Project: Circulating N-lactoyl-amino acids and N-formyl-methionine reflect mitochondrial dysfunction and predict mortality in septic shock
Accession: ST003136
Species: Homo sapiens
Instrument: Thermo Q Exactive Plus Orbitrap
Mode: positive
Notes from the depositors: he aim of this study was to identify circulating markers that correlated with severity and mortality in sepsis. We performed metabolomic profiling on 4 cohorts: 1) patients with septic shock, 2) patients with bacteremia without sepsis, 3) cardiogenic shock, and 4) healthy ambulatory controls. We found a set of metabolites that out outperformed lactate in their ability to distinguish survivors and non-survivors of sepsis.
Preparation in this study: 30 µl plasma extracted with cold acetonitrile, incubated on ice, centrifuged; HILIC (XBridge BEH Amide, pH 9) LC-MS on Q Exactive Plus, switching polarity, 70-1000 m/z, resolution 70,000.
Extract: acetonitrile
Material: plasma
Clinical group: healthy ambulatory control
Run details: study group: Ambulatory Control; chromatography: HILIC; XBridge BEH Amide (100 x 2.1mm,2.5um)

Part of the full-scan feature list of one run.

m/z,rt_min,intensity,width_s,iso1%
132.066,6.55,5.1e5,5,-
148.060,6.55,4.1e5,20,-
191.102,6.55,4.0e5,14,8
102.055,6.55,3.6e5,7,-
306.852,6.55,3.5e5,7,-
286.103,6.55,3.3e5,6,-
183.965,6.55,3.2e5,6,-
404.819,6.55,3.2e5,6,-
502.786,6.55,3.0e5,5,-
137.983,6.55,2.9e5,5,-
132.077,6.55,2.9e5,18,6
135.096,6.55,2.7e5,17,-
124.087,6.55,2.5e5,22,-
278.862,6.55,2.4e5,6,-
114.066,6.55,2.3e5,18,-
205.082,6.55,2.1e5,5,-
264.884,6.55,2.1e5,6,-
435.016,6.55,2.0e5,6,24
180.894,6.55,1.8e5,9,-
134.045,6.55,1.8e5,35,-
217.082,6.55,1.8e5,5,-
524.768,6.55,1.7e5,5,-
158.912,6.55,1.6e5,6,-
125.071,6.55,1.6e5,18,-
309.129,6.55,1.6e5,5,-
456.998,6.55,1.5e5,6,25
144.934,6.55,1.5e5,6,-
622.735,6.55,1.5e5,4,-
109.060,6.55,1.5e5,20,-
133.061,6.55,1.5e5,9,-
106.050,6.55,1.4e5,18,-
240.906,6.55,1.4e5,5,-
86.060,6.55,1.4e5,28,-
205.118,6.55,1.4e5,29,-
398.811,6.55,1.3e5,5,-
257.932,6.55,1.2e5,4,-
120.066,6.55,1.2e5,22,-
88.039,6.55,1.2e5,10,-
171.076,6.55,1.2e5,6,-
231.098,6.55,1.1e5,6,-
300.844,6.55,1.0e5,6,-
384.832,6.55,9.8e4,4,-
348.070,6.55,9.2e4,15,-
213.087,6.55,9.0e4,5,-
238.092,6.55,8.9e4,6,-
166.916,6.55,8.8e4,9,-
497.094,6.55,8.7e4,5,-
128.071,6.55,8.7e4,21,-
413.034,6.55,8.5e4,6,-
86.096,6.55,8.3e4,20,-
644.717,6.55,8.2e4,5,-
448.783,6.55,7.9e4,6,-
546.750,6.55,7.6e4,5,-
146.081,6.55,6.5e4,20,-
375.187,6.55,6.3e4,5,-
85.040,6.55,6.2e4,20,-
192.050,6.55,6.2e4,7,-
214.032,6.55,6.0e4,6,-
228.098,6.55,5.9e4,7,-
115.050,6.55,5.9e4,18,-
117.066,6.55,5.8e4,20,-
135.080,6.55,5.8e4,21,-
478.980,6.55,5.7e4,6,-
286.866,6.55,5.6e4,6,-
195.088,6.55,5.6e4,21,-
576.947,6.55,5.6e4,6,-
285.119,6.55,5.5e4,9,-
666.698,6.55,4.8e4,5,-
782.569,6.55,4.7e4,7,-
89.071,6.55,4.7e4,20,-
110.060,6.55,4.7e4,17,-
126.066,6.55,4.5e4,17,-
194.102,6.55,4.4e4,9,-
219.097,6.55,4.3e4,7,-
101.035,6.55,4.0e4,16,-
554.965,6.55,4.0e4,5,-
89.035,6.55,3.9e4,9,-
154.061,6.55,3.8e4,14,-
363.223,6.55,3.7e4,5,-
230.140,6.55,3.6e4,14,-
311.124,6.55,3.5e4,5,-
374.194,6.55,3.4e4,9,-
240.099,6.55,3.3e4,9,-
250.988,6.55,3.2e4,9,-
192.032,6.55,3.2e4,6,-
173.092,6.55,3.1e4,17,-
96.056,6.55,3.0e4,14,-
408.180,6.55,3.0e4,6,-
590.713,6.55,3.0e4,6,-
78.046,6.55,2.9e4,16,-
139.050,6.55,2.9e4,15,-
439.984,6.55,2.8e4,6,-
175.108,6.55,2.8e4,16,-
88.076,6.57,5.2e5,21,-
143.118,6.57,4.6e5,10,7
75.055,6.57,2.7e5,17,-
426.801,6.57,1.3e5,6,-
136.062,6.57,9.3e4,20,-
420.792,6.57,6.3e4,5,-
122.071,6.57,3.8e4,16,-
406.814,6.57,3.8e4,5,-
279.102,6.57,3.7e4,11,-
243.134,6.57,3.3e4,12,-
308.847,6.57,3.1e4,6,-
112.076,6.57,2.9e4,15,-
598.929,6.57,2.9e4,6,-
178.035,6.57,2.8e4,15,-
246.923,6.60,3.0e5,9,-
204.913,6.60,2.8e5,9,-
286.916,6.60,1.3e5,9,-
270.885,6.60,1.2e5,9,-
388.854,6.60,8.2e4,7,-
346.844,6.60,7.2e4,6,-
322.825,6.60,7.0e4,7,-
220.887,6.60,5.3e4,7,-
412.816,6.60,3.5e4,6,-
262.897,6.60,3.0e4,7,-
122.081,6.62,6.1e5,16,4
178.059,6.62,6.0e5,4,-
180.088,6.64,2.2e5,5,-
162.076,6.64,1.8e5,9,-
157.061,6.64,1.5e5,17,-
101.071,6.66,3.7e5,6,-
127.050,6.66,3.1e5,6,-
293.135,6.68,6.6e5,7,-
293.038,6.68,5.7e5,8,-
78.768,6.68,3.3e5,14,-
429.012,6.68,3.0e5,10,-
145.097,6.68,2.2e5,12,-
158.092,6.68,2.0e5,12,-
236.089,6.68,1.9e5,9,-
124.037,6.68,1.3e5,15,-
73.076,6.68,9.4e4,5,-
217.082,6.70,2.4e5,13,-
85.076,6.70,2.2e5,13,-
88.037,6.70,1.8e5,10,-
190.084,6.70,1.2e5,9,-
70.065,6.70,8.3e4,17,-
86.060,6.71,8.7e5,6,-
88.039,6.71,8.3e5,7,-
166.026,6.71,6.8e5,6,-
328.081,6.71,5.7e5,7,-
175.031,6.71,5.6e5,5,-
661.583,6.71,5.4e5,6,-
146.044,6.71,4.4e5,7,-
376.064,6.71,3.1e5,7,-
99.055,6.71,2.8e5,35,-
74.060,6.71,2.7e5,25,-
73.524,6.71,2.3e5,7,-
73.399,6.71,2.1e5,8,-
676.047,6.71,2.1e5,8,-
140.001,6.71,2.1e5,8,-
125.986,6.71,2.0e5,8,-
77.799,6.71,1.8e5,7,-
75.945,6.71,1.8e5,8,-
287.054,6.73,8.8e5,8,-
331.547,6.73,7.7e5,6,-
627.128,6.73,5.2e5,6,-
498.059,6.73,5.1e5,5,-
318.088,6.73,4.0e5,15,-
339.035,6.73,3.9e5,8,-
390.082,6.73,3.7e5,6,-
82.759,6.73,3.3e5,7,-
77.800,6.73,3.3e5,7,-
826.600,6.73,2.7e5,6,-
176.055,6.73,2.4e5,7,-
646.120,6.73,2.3e5,12,-
73.563,6.73,1.7e5,6,-
101.047,6.73,1.4e5,7,-
99.092,6.73,1.1e5,12,-
233.076,6.73,9.9e4,8,-
83.060,6.75,5.3e5,12,-
507.055,6.75,4.3e5,6,-
369.001,6.75,3.2e5,13,-
307.113,6.75,2.8e5,8,-
102.052,6.75,1.8e5,8,-
87.055,6.75,1.6e5,23,-
203.139,6.77,3.6e5,14,-
293.056,6.77,3.3e5,9,-
74.060,6.77,2.4e5,14,-
683.063,6.79,4.0e5,10,-
315.050,6.79,2.2e5,7,-
314.896,6.79,1.7e5,9,-
97.076,6.79,9.4e4,8,-
191.091,6.79,7.8e4,8,-
315.095,6.81,6.4e5,7,-
315.055,6.81,4.8e5,6,-
349.017,6.81,3.6e5,20,8
315.104,6.81,3.4e5,9,-
393.057,6.81,3.2e5,8,-
205.082,6.81,2.6e5,16,-
132.102,6.81,1.4e5,14,-
975.153,6.81,1.4e5,10,-
104.107,6.81,1.0e5,21,-
203.102,6.81,8.6e4,9,-
937.205,6.81,7.7e4,7,-
407.213,6.81,6.5e4,6,-
279.159,6.81,5.9e4,13,-
92.037,6.81,4.7e4,13,-
160.080,6.81,4.3e4,6,-
